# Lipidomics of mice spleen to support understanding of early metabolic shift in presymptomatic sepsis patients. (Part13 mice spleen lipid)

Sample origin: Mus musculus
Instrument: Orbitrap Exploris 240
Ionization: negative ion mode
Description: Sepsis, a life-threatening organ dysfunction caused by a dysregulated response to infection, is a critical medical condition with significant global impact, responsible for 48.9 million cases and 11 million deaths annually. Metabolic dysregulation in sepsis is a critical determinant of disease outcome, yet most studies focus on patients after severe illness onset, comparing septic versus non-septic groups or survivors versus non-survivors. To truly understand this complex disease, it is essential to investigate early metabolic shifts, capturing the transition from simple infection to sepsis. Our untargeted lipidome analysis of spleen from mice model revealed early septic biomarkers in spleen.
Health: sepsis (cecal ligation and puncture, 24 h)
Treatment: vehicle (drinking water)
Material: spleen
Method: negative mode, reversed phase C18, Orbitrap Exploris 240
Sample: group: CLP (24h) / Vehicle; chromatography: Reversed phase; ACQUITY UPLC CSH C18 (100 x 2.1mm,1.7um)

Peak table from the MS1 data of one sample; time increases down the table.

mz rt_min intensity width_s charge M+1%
488.116 2.23 1.4e5 3 - -
859.345 2.23 1.3e5 3 - -
489.246 2.23 1.3e5 5 - -
239.949 2.23 1.2e5 8 - -
584.078 2.24 3.2e5 3 1 55
464.074 2.24 2.4e5 3 1 20
666.005 2.24 2.1e5 3 1 60
517.241 2.24 1.6e5 5 - -
432.161 2.24 1.3e5 3 - -
346.018 2.24 1.2e5 8 - -
515.189 2.24 1.1e5 3 1 34
717.104 2.24 1.1e5 3 - -
655.063 2.24 1.0e5 3 1 62
637.048 2.26 4.3e5 3 1 54
655.976 2.26 3.6e5 4 1 45
493.242 2.26 3.1e5 12 1 34
210.950 2.27 7.0e5 8 - -
785.092 2.27 4.5e5 3 1 61
299.002 2.27 2.4e5 7 - -
707.076 2.27 2.0e5 4 1 69
734.096 2.27 1.7e5 3 - -
645.948 2.27 1.6e5 3 - -
591.118 2.27 1.3e5 4 - -
735.096 2.27 1.3e5 3 1 68
502.137 2.27 1.2e5 7 1 40
647.945 2.27 1.2e5 4 1 48
680.057 2.27 1.0e5 5 1 50
661.999 2.27 1.0e5 5 - -
256.955 2.28 6.0e5 42 - -
447.064 2.28 4.6e5 5 1 37
816.022 2.28 1.3e5 3 1 72
221.842 2.29 3.8e5 7 - -
787.066 2.29 3.1e5 4 1 67
805.993 2.29 2.8e5 4 1 65
682.035 2.29 1.8e5 3 - -
261.892 2.29 1.3e5 5 - -
229.921 2.29 1.1e5 7 - -
204.974 2.29 1.0e5 4 - -
219.845 2.30 5.8e5 7 - -
653.080 2.30 5.1e5 4 1 48
672.005 2.30 4.2e5 3 1 51
663.972 2.30 1.5e5 3 - -
257.819 2.30 1.5e5 7 - -
661.979 2.30 1.3e5 3 1 66
229.874 2.30 1.3e5 7 - -
660.000 2.30 1.2e5 5 1 57
341.049 2.31 2.9e5 39 - -
217.866 2.31 1.7e5 7 - -
255.822 2.31 1.5e5 5 - -
464.314 2.33 4.2e5 5 - -
647.989 2.34 3.3e5 5 - -
534.119 2.34 3.2e5 5 - -
645.072 2.34 2.9e5 5 1 43
621.957 2.34 2.6e5 5 - -
620.016 2.34 2.6e5 3 1 41
635.000 2.34 2.5e5 5 - -
663.996 2.34 2.1e5 7 - -
232.764 2.34 2.1e5 6 - -
545.039 2.34 2.0e5 5 - -
665.995 2.34 1.4e5 7 - -
608.987 2.35 8.5e5 4 1 41
583.986 2.35 6.5e5 5 1 45
591.137 2.35 4.9e5 5 1 44
623.954 2.35 3.9e5 4 1 37
619.016 2.35 3.8e5 6 - -
627.067 2.35 3.7e5 5 1 58
593.097 2.35 3.0e5 5 - -
1014.126 2.35 2.9e5 5 - -
201.071 2.35 2.7e5 3 - -
947.196 2.35 2.6e5 3 - -
544.039 2.35 2.6e5 5 - -
553.009 2.35 2.4e5 3 - -
656.021 2.35 2.2e5 5 - -
610.062 2.35 2.1e5 5 - -
622.959 2.35 1.9e5 6 - -
535.116 2.35 1.8e5 6 - -
620.092 2.35 1.6e5 5 - -
371.065 2.35 1.3e5 3 - -
227.495 2.35 1.2e5 5 - -
533.117 2.37 5.6e5 4 - -
594.014 2.37 5.6e5 5 1 37
203.074 2.37 4.3e5 5 - -
621.092 2.37 2.8e5 4 1 39
1013.128 2.37 2.6e5 4 - -
1012.128 2.37 2.6e5 4 - -
612.058 2.37 2.4e5 5 - -
551.146 2.37 1.8e5 5 - -
882.278 2.37 1.5e5 5 - -
418.894 2.37 1.1e5 8 - -
645.991 2.38 4.1e5 5 1 44
551.011 2.38 3.2e5 5 - -
417.071 2.38 2.8e5 5 - -
604.043 2.38 2.1e5 6 - -
664.997 2.38 1.7e5 6 - -
613.000 2.38 1.6e5 5 - -
648.991 2.38 1.4e5 5 - -
321.904 2.38 1.3e5 55 - -
442.071 2.40 4.8e5 3 - -
440.074 2.40 4.0e5 4 - -
408.160 2.40 2.2e5 3 - -
674.025 2.40 1.5e5 4 - -
389.076 2.41 5.6e5 7 1 30
652.044 2.41 4.1e5 3 1 32
225.897 2.41 2.4e5 3 - -
217.866 2.41 2.1e5 30 - -
379.158 2.41 1.5e5 3 - -
219.892 2.41 1.3e5 29 - -
671.099 2.42 7.5e5 4 1 61
717.105 2.42 4.8e5 4 1 61
805.993 2.42 3.6e5 3 1 57
785.092 2.42 3.0e5 3 1 61
656.068 2.42 1.5e5 3 - -
691.997 2.42 1.2e5 3 - -
734.095 2.42 1.1e5 3 - -
637.142 2.42 1.1e5 4 - -
866.220 2.42 1.0e5 3 1 55
683.966 2.42 1.0e5 3 - -
651.103 2.43 6.9e5 5 1 55
595.096 2.43 4.7e5 4 1 44
787.065 2.43 4.3e5 4 1 70
795.965 2.43 2.2e5 4 1 52
707.076 2.43 1.7e5 3 1 66
670.028 2.44 4.0e5 5 1 53
660.000 2.44 2.4e5 6 1 55
680.057 2.44 1.7e5 4 1 51
566.017 2.51 1.1e5 4 1 42
547.092 2.52 2.4e5 4 1 34
419.180 2.53 2.7e5 5 1 30
204.974 2.54 1.3e5 29 - -
205.840 2.60 3.9e5 30 - -
607.059 2.60 3.0e5 5 1 45
615.955 2.60 1.2e5 4 1 52
625.983 2.60 1.1e5 4 1 48
504.129 2.63 1.9e5 5 1 26
468.150 2.63 1.9e5 5 1 22
229.874 2.67 1.2e5 31 - -
671.099 2.68 1.4e5 5 1 55
209.834 2.72 1.4e5 29 - -
207.837 2.81 3.9e5 31 - -
215.868 2.81 2.9e5 30 - -
419.180 2.81 2.9e5 4 1 25
303.939 2.81 1.1e5 29 - -
651.104 2.82 3.5e5 6 1 50
670.028 2.82 2.3e5 6 1 58
257.819 2.82 1.9e5 29 - -
680.057 2.82 1.1e5 5 1 58
494.106 2.82 9.9e4 30 - -
219.845 2.83 6.9e5 30 - -
221.842 2.83 4.7e5 30 - -
299.002 2.83 2.4e5 31 - -
261.892 2.83 1.3e5 30 - -
255.822 2.84 1.9e5 29 - -
229.920 2.84 1.4e5 30 - -
502.138 2.85 1.3e5 29 1 29
700.125 2.90 2.5e5 6 - -
757.026 2.91 7.3e5 7 1 60
769.128 2.91 3.9e5 6 1 51
732.023 2.91 3.8e5 7 - -
769.049 2.91 2.3e5 6 - -
768.051 2.91 2.1e5 8 - -
812.034 2.91 2.0e5 5 - -
779.031 2.91 1.9e5 6 - -
822.063 2.91 1.8e5 6 - -
804.058 2.92 3.7e5 7 - -
738.083 2.92 3.2e5 6 1 69
741.135 2.92 3.0e5 7 - -
733.023 2.92 2.9e5 6 - -
502.859 2.92 2.7e5 12 - -
701.048 2.92 2.5e5 6 - -
699.049 2.92 2.0e5 5 - -
1270.227 2.92 2.0e5 5 1 106
201.071 2.92 1.9e5 6 - -
755.037 2.92 1.9e5 5 - -
751.041 2.92 1.9e5 5 - -
726.080 2.92 1.7e5 6 - -
823.064 2.92 1.7e5 6 - -
756.036 2.92 1.6e5 4 - -
507.121 2.92 1.3e5 3 - -
1279.220 2.92 1.2e5 5 - -
794.030 2.93 8.3e5 7 1 51
203.087 2.93 8.3e5 6 - -
769.995 2.93 8.2e5 6 1 63
240.058 2.93 6.8e5 3 - -
635.150 2.93 6.0e5 4 1 43
775.104 2.93 5.3e5 7 1 78
298.047 2.93 5.2e5 5 - -
793.110 2.93 4.5e5 7 1 54
697.127 2.93 3.6e5 6 1 65
203.074 2.93 3.3e5 5 - -
742.136 2.93 2.8e5 6 - -
689.138 2.93 2.8e5 6 1 63
709.078 2.93 2.7e5 4 1 49
317.072 2.93 2.7e5 3 - -
680.159 2.93 2.6e5 4 - -
1334.208 2.93 2.4e5 5 - -
780.029 2.93 2.0e5 6 - -
793.001 2.93 2.0e5 5 - -
433.103 2.93 2.0e5 5 - -
752.081 2.93 1.8e5 6 - -
1032.315 2.93 1.8e5 3 - -
